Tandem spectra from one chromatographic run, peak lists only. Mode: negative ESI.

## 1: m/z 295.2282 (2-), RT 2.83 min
mz,intensity
300.376,1
295.228,100
277.218,5
209.028,1
185.118,13
183.102,1
171.102,1
96.959,19
79.956,2

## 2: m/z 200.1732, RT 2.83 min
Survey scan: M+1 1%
mz,intensity
200.174,100
107.897,1
77.955,1

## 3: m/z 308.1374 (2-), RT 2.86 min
mz,intensity
308.139,100
96.959,25
95.951,4
79.956,5

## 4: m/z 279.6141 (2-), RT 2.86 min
mz,intensity
279.615,100
155.054,1
124.006,1
106.979,1
96.959,38
80.964,1
79.956,14

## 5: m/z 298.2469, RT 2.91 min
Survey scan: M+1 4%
mz,intensity
298.247,100
280.238,1
186.121,10
185.118,8
184.015,1
183.012,1

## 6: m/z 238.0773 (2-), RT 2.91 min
mz,intensity
379.196,6
238.078,100
96.959,59
79.956,3

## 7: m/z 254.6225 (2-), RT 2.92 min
mz,intensity
435.222,19
412.292,1
254.624,100
240.629,2
220.040,1
205.088,2
133.103,1
107.883,1
96.959,49
95.951,1
83.131,1
79.956,3
74.024,39
70.699,1

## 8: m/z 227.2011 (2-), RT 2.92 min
mz,intensity
227.202,100
154.946,1
132.841,1
98.963,3
98.955,18
97.958,1
96.959,31
87.892,1
84.015,1
81.952,1
79.956,2
76.871,1
76.823,1

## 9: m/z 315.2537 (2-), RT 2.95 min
mz,intensity
315.255,100
313.240,1
297.243,2
141.128,1
96.959,2
79.956,1

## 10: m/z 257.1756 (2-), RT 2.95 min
mz,intensity
257.175,16
145.050,4
127.039,6
83.049,100
81.034,22
79.956,2

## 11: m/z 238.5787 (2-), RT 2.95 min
mz,intensity
380.199,6
238.579,100
223.029,1
98.955,3
97.959,1
96.959,57
79.956,3

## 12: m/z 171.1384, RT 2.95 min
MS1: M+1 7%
mz,intensity
171.139,100

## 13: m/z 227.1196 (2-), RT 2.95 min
mz,intensity
357.276,2
355.265,2
313.144,1
227.117,100
98.963,2
98.955,9
96.959,19
81.952,1
79.956,1

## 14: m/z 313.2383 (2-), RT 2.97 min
mz,intensity
313.239,100
295.228,4
277.217,1
201.113,11
185.007,3
183.139,3
171.103,2
129.091,1
99.080,1
98.955,1
96.959,3
79.956,1

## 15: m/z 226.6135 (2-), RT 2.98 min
mz,intensity
356.268,4
312.135,1
311.135,1
226.614,100
98.955,1
97.958,1
96.959,26
79.956,2

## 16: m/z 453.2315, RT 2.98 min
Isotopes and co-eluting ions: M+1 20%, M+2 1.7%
mz,intensity
453.233,100
96.959,71
79.956,4

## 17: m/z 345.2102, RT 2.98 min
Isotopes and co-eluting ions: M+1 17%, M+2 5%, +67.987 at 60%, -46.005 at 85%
mz,intensity
345.211,100
327.199,2
293.213,2
245.122,1
227.111,2
201.095,3
197.118,4
171.102,4
155.089,1
147.084,1
129.073,1
74.990,2
73.010,1

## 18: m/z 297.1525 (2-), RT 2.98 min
mz,intensity
297.154,23
279.234,7
185.118,100
183.012,10
96.960,4

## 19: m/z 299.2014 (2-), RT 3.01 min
mz,intensity
299.201,100
187.123,6
186.122,4
185.118,2
96.959,2

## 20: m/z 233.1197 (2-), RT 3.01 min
mz,intensity
369.239,2
325.150,2
300.324,1
233.121,100
120.081,1
96.959,23
95.951,1
79.956,1

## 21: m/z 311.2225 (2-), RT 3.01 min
mz,intensity
311.221,100
293.212,21
293.179,1
267.197,3
211.134,3
201.112,2
197.028,6
185.117,2
183.012,89
171.103,5
170.003,3
139.111,3
119.049,16
96.959,48
79.956,9

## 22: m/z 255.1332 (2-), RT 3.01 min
mz,intensity
436.226,4
413.303,1
300.374,1
255.133,100
205.089,4
96.959,27
95.951,2
79.956,3
74.024,8

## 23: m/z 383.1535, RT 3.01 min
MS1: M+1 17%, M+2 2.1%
mz,intensity
383.154,100
96.959,65
80.964,1
79.956,5

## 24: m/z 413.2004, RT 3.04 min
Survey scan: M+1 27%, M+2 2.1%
mz,intensity
413.201,100
98.955,1
96.959,55
79.956,4

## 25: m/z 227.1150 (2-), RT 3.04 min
mz,intensity
357.276,2
355.265,1
313.150,2
227.118,100
98.963,1
98.955,7
96.959,18
93.033,1
79.956,1

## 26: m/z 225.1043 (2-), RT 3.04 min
mz,intensity
225.104,100
182.993,1
132.791,1
96.959,38
95.951,1
79.956,4

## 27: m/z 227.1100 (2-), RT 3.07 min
mz,intensity
357.278,9
355.265,7
313.151,7
121.029,4
98.963,8
98.955,39
96.959,100
93.034,4
79.956,7

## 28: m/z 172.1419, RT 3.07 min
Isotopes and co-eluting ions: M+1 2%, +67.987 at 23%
mz,intensity
172.142,100
111.935,1
77.941,1

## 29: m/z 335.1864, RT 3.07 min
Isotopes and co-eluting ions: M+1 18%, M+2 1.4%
mz,intensity
335.186,34
317.216,1
317.177,16
273.187,13
258.163,3
177.092,100
176.084,5
164.083,2
163.076,7
162.068,55
157.086,81
150.068,1
149.060,1
139.075,3
97.065,4

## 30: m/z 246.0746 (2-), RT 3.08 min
mz,intensity
395.189,3
246.075,100
165.979,2
98.955,1
96.959,39
80.964,3
79.956,9

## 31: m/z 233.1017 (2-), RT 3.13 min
mz,intensity
370.246,2
369.244,41
325.148,1
233.100,31
120.081,1
96.959,100
79.956,3

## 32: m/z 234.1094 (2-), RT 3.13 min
mz,intensity
409.205,1
371.254,2
369.243,2
327.126,1
234.109,100
191.038,1
98.963,1
98.955,4
96.959,24
79.956,2

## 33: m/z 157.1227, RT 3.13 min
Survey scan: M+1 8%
mz,intensity
157.123,100
155.189,1
133.056,1
114.106,1
97.064,1
84.047,1
84.019,1
77.948,1
76.898,1
76.894,1
58.941,1

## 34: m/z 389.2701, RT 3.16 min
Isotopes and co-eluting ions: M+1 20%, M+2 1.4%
mz,intensity
389.271,100

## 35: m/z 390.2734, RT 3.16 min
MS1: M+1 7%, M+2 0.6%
mz,intensity
390.274,100

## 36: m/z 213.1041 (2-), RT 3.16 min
mz,intensity
383.222,3
382.219,31
368.197,5
367.195,38
346.215,9
320.130,2
315.254,3
301.148,16
300.139,6
299.132,3
297.243,2
288.139,7
287.133,27
286.123,8
274.119,2
273.117,28
233.086,9
219.070,11
213.103,100
183.139,2
163.075,8
155.221,2
133.074,4
111.007,6
96.959,62
95.951,58
85.028,6
79.956,68

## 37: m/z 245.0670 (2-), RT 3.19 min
mz,intensity
245.067,40
96.959,100
79.956,8

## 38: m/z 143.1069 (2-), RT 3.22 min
mz,intensity
155.422,2
143.107,100
133.250,1
107.884,1
105.344,1
97.217,1
96.232,1
90.171,1
84.427,1
84.291,1
84.171,1
84.145,1
80.689,1
77.222,1
77.218,1
77.171,1
77.038,1
76.992,1
54.129,1

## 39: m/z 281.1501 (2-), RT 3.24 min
mz,intensity
315.255,100
300.376,3
297.244,100
229.035,16
226.121,41
214.121,2
213.131,31
204.125,9
203.056,2
199.134,32
175.061,8
171.102,2
141.128,2
136.987,2
133.443,2
112.987,5
111.008,43
96.959,3
91.039,1
87.008,29
85.028,65
83.634,2
83.501,1
83.013,27
77.947,2
67.017,1
59.013,20
57.033,9

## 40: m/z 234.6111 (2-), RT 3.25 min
mz,intensity
372.263,2
328.130,1
234.611,100
98.955,3
96.959,23
95.951,1
79.956,3

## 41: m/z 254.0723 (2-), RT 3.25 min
mz,intensity
411.189,3
254.073,100
240.129,1
96.959,53
79.956,2

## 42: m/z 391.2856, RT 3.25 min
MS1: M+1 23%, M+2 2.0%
mz,intensity
391.286,100

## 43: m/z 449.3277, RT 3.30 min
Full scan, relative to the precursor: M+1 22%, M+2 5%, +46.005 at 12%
mz,intensity
449.332,100
389.270,1
73.028,5
59.013,1

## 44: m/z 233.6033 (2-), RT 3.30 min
mz,intensity
371.260,6
370.248,18
369.242,2
327.126,2
233.603,53
191.038,2
98.955,2
96.959,100
95.951,2
79.956,5

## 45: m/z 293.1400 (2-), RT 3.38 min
mz,intensity
293.140,33
287.141,47
285.125,4
256.155,2
255.151,61
253.170,4
253.134,5
243.151,9
241.134,8
240.126,4
231.605,5
231.140,3
225.605,1
215.119,2
177.092,7
166.087,6
162.068,1
136.075,4
124.076,19
122.096,3
122.060,100
121.052,6
120.081,18
115.039,9
107.037,7
95.036,3
94.065,5
59.013,2

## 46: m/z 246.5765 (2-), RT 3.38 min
mz,intensity
396.193,5
246.577,100
166.983,1
98.955,2
97.958,1
96.959,52
79.956,3

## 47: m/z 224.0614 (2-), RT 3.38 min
mz,intensity
224.062,100
96.959,59
79.956,6

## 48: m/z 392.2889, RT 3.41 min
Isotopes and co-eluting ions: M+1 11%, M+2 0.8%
mz,intensity
392.290,100

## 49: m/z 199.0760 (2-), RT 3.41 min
mz,intensity
199.076,100
163.076,3
123.044,1
95.049,1
93.034,89
79.956,11

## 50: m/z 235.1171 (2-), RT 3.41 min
mz,intensity
373.273,1
329.143,2
235.117,100
191.038,1
98.955,2
96.959,17
95.951,1
79.956,1

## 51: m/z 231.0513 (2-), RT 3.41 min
mz,intensity
382.145,2
381.138,6
367.123,8
365.143,4
231.052,100
96.959,42
80.964,16
79.956,30

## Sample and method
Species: Homo sapiens
Acquired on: Thermo Q Exactive HF hybrid Orbitrap
Preparation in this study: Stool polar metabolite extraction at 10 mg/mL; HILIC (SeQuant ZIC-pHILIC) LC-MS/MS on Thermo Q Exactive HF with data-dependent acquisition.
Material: feces
Time: infancy
Clinical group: not peanut allergic (tolerant)
Sample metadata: chromatography: HILIC; SeQuant ZIC-pHILIC (150 x 2.1 mm,5um); allergic infant: Tolerant infant
Title: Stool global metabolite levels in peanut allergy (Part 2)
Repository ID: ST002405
